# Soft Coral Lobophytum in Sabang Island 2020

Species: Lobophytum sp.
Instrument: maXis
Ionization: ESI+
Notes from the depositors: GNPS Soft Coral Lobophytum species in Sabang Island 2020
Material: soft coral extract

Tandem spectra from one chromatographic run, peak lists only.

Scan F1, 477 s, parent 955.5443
over 25%: 955.5445 | up to 25%: 679.3309 / 680.3348 / 793.4957 / 653.3116 / 681.3322 / 333.2294 / 639.3895 / 794.4970 / 355.2138

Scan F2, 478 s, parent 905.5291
over 25%: 905.5291 | up to 25%: 653.3143 / 655.3292 / 561.4511 / 184.0538 / 587.5441 / 743.4664 / 657.3461 / 104.0775 / 313.2610 / 654.3271 / 902.6682 / 323.2119 / 459.3024 / 538.5181 / 903.6422 / 534.4855 / 185.0576 / 658.3459 / 390.0208 / 562.4586 / 314.2625 / 744.4775 / 365.0981 / 902.5898 / 587.4269 / 903.5827 / 539.5196 / 368.0445 / 341.1950 / 588.5545 / 656.3282 / 739.4404 / 625.4030 / 651.3062 / 473.2849

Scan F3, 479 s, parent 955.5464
over 25%: 955.5453 | up to 25%: 653.3156 / 679.3287 / 654.3200 / 705.3514 / 793.4900 / 680.3350 / 706.3549 / 655.3212 / 794.5016 / 307.2180

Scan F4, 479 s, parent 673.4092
over 25%: 356.1871 / 341.1976 / 673.4151 / 340.1904 / 355.2136 / 357.1943 / 546.5245 / 339.1826 / 671.4197 / 528.5088 / 355.1810 / 262.2359 / 529.5155 / 213.0695 | up to 25%: 547.5228 / 371.1741 / 670.4162 / 193.1010 / 548.5381 / 359.2095 / 358.1951 / 530.5259 / 343.2127 / 550.5527 / 342.2047 / 255.1225 / 308.2818 / 354.2021 / 327.1863 / 263.2425 / 135.0898 / 518.4915 / 389.1862 / 264.2588 / 375.2058 / 547.3032

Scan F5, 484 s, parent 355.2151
over 25%: 355.2158 | up to 25%: 119.0573 / 165.0705 / 312.3187 / 111.0535 / 81.0385 / 105.0394 / 133.0726 / 121.0715 / 300.0783 / 198.0944 / 175.0291 / 279.2214 / 163.1369

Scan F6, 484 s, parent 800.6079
over 25%: 800.6077 / 184.0520 | up to 25%: 104.0762 / 185.0557 / 132.0755 / 798.6373 / 797.6226 / 178.0860

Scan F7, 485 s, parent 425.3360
over 25%: 191.0862 / 173.0743 | up to 25%: 407.3228 / 175.0887 / 192.0887 / 425.3362 / 174.0775 / 408.3266 / 145.0742 / 241.1439 / 187.0902 / 213.1080 / 215.1253 / 158.0498 / 227.1229 / 229.1396 / 147.0547 / 109.0718 / 81.0367 / 163.1229

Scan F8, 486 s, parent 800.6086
over 25%: 800.6072 / 184.0520 | up to 25%: 104.0758 / 185.0561 / 132.0760 / 798.6366 / 797.6258

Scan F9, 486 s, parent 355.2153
over 25%: 355.2149 | up to 25%: 148.0610 / 199.1292 / 119.0542 / 133.0736 / 81.0365 / 195.1005 / 279.0375 / 107.0561 / 339.1772 / 159.0961 / 312.3171

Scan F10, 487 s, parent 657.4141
over 25%: 341.1983 / 657.4127 | up to 25%: 342.2017 / 339.1830 / 355.1781 / 353.1976 / 654.5685 / 655.4243 / 357.1941 / 516.5126 / 655.5712 / 343.2119 / 534.5237 / 325.2001 / 354.2047 / 278.2685 / 84.9950

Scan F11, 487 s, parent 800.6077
over 25%: 800.6072 / 184.0520 | up to 25%: 104.0766 / 132.0739 / 185.0549 / 797.6320 / 798.6335 / 124.9713

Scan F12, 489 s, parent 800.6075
over 25%: 800.6075 / 184.0523 | up to 25%: 104.0762 / 132.0747 / 185.0546 / 797.6255 / 798.6376

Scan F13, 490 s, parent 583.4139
over 25%: 157.0770 / 145.0758 / 133.0736 / 171.0936 / 119.0567 / 173.1107 / 143.0599 / 199.1289 / 147.0920 / 107.0557 / 209.1140 / 183.0952 / 169.0781 / 195.0973 / 185.1107 / 275.1649 / 197.1134 / 121.0722 / 105.0400 / 131.0585 / 159.0937 / 261.1469 / 333.2318 / 193.0808 / 581.4204 / 161.1090 / 235.1305 / 237.1463 / 241.1787 / 93.0377 / 259.1922 / 283.1939 / 263.1671 / 207.0974 / 213.1468 / 223.1300

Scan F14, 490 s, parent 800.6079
over 25%: 800.6079 / 184.0522 | up to 25%: 104.0761 / 333.2315 / 132.0751 / 185.0558 / 798.6406 / 797.6313 / 359.2483 / 161.1102 / 133.0761 / 334.2363

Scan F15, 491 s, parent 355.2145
over 25%: 355.2143 | up to 25%: 181.0620 / 133.0744 / 149.0726

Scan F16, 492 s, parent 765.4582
over 25%: 184.0520 / 765.4587 | up to 25%: 489.2441 / 517.2739 / 428.3693 / 490.2435 / 518.2795 / 763.4978

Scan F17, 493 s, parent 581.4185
over 25%: 157.0773 / 173.1093 / 581.4169 / 133.0740 / 119.0564 / 183.0960 / 145.0757 / 105.0398 / 107.0555 / 147.0917 / 169.0781 / 171.0951 / 121.0735 / 159.0929 / 161.1093 / 249.1483 / 209.1130 / 199.1289 / 283.1922 / 195.0970 / 275.1666 / 185.1116 / 305.2023 / 175.1261 / 235.1301 / 131.0587 / 135.0902 / 197.1127 / 158.0839 / 207.0978 / 223.1297 / 221.1143 / 143.0602 / 265.1815 / 149.1080 / 248.1386

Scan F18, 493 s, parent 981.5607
over 25%: 981.5617 | up to 25%: 679.3336 / 680.3365 / 705.3477 / 706.3464 / 820.5061 / 819.5178 / 347.0878 / 681.3375 / 184.0523 / 979.5812 / 707.3542 / 979.6829 / 333.2286 / 104.0764

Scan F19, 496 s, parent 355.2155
over 25%: 355.2149 | up to 25%: 230.1245 / 184.8675 / 163.0855 / 105.0392 / 135.0893 / 91.0221 / 169.0718 / 79.0221 / 147.0521 / 187.0904

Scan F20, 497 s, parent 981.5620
over 25%: 981.5605 | up to 25%: 731.3621 / 653.3155 / 732.3651 / 654.3147 / 819.5059 / 309.2061 / 978.6462 / 733.3720 / 679.3340 / 184.0519 / 341.1998 / 347.0840 / 680.3333 / 355.1785 / 355.2084 / 839.4973 / 820.5137 / 979.6580 / 623.4054

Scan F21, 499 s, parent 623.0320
over 25%: 623.0316 / 540.0038 / 477.9862 / 558.0149 | up to 25%: 475.9889 / 393.9627 / 455.9828 / 413.9692 / 415.9657 / 541.0079 / 331.9427 / 351.9503 / 457.9773 / 289.9297 / 478.9860

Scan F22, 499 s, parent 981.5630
over 25%: 981.5631 | up to 25%: 731.3652 / 979.6669 / 979.5924 / 978.6684 / 184.0546 / 644.4386 / 977.6831 / 161.1115 / 173.0746 / 742.4559 / 732.3775 / 310.1200 / 401.2232 / 978.7527 / 267.2522 / 443.2365 / 612.4227 / 301.2049 / 379.1664 / 645.4190 / 741.4532 / 344.2294 / 332.1869 / 359.2080 / 705.3497 / 840.4996 / 462.2599 / 569.3146 / 613.4365 / 654.3128 / 692.4473 / 978.6216 / 185.1155 / 674.4329 / 159.0922

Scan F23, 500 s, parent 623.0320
over 25%: 623.0316 / 540.0040 / 477.9854 | up to 25%: 558.0154 / 475.9901 / 393.9630 / 455.9820 / 413.9703 / 541.0063 / 415.9655 / 331.9428 / 351.9497 / 289.9292 / 457.9794

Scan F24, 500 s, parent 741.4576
over 25%: 741.4579 / 491.2580 | up to 25%: 184.0520 / 492.2606 / 307.2146 / 493.2654 / 739.5615 / 738.5486 / 185.0562 / 135.0903 / 469.2758 / 428.3686

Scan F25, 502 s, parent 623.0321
over 25%: 623.0316 / 540.0043 / 477.9852 / 558.0148 | up to 25%: 393.9625 / 475.9897 / 455.9831 / 413.9703 / 415.9665 / 331.9436 / 541.0067 / 351.9508 / 457.9776 / 289.9299 / 269.9227 / 353.9460 / 395.9602

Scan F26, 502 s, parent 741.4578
over 25%: 741.4573 / 184.0523 / 491.2567 | up to 25%: 492.2683 / 313.2617 / 493.2694 / 738.5488 / 307.2170 / 739.5529 / 555.4959 / 133.0749 / 215.1583 / 613.5615 / 173.1097 / 104.0776 / 489.2387

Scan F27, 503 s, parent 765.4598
over 25%: 184.0519 | up to 25%: 765.4584 / 763.4991 / 762.4877 / 428.3666 / 185.0561 / 491.2567 / 515.2558

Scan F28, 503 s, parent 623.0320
over 25%: 623.0313 / 540.0037 / 558.0145 / 477.9855 | up to 25%: 393.9633 / 475.9896 / 455.9824 / 413.9688 / 415.9653 / 541.0073 / 331.9445 / 351.9506 / 457.9772 / 289.9301 / 478.9849 / 269.9227 / 287.9343

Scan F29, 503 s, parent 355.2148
over 25%: 355.2139 | up to 25%: 230.1185 / 91.0247 / 207.0565 / 339.2976 / 353.2793 / 269.1447 / 295.1389

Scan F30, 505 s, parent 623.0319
over 25%: 623.0315 / 540.0035 / 477.9859 / 558.0148 | up to 25%: 475.9884 / 393.9627 / 455.9823 / 415.9661 / 413.9699 / 541.0065 / 331.9440 / 351.9506 / 289.9304 / 457.9799 / 395.9592 / 559.0185 / 353.9458 / 269.9224
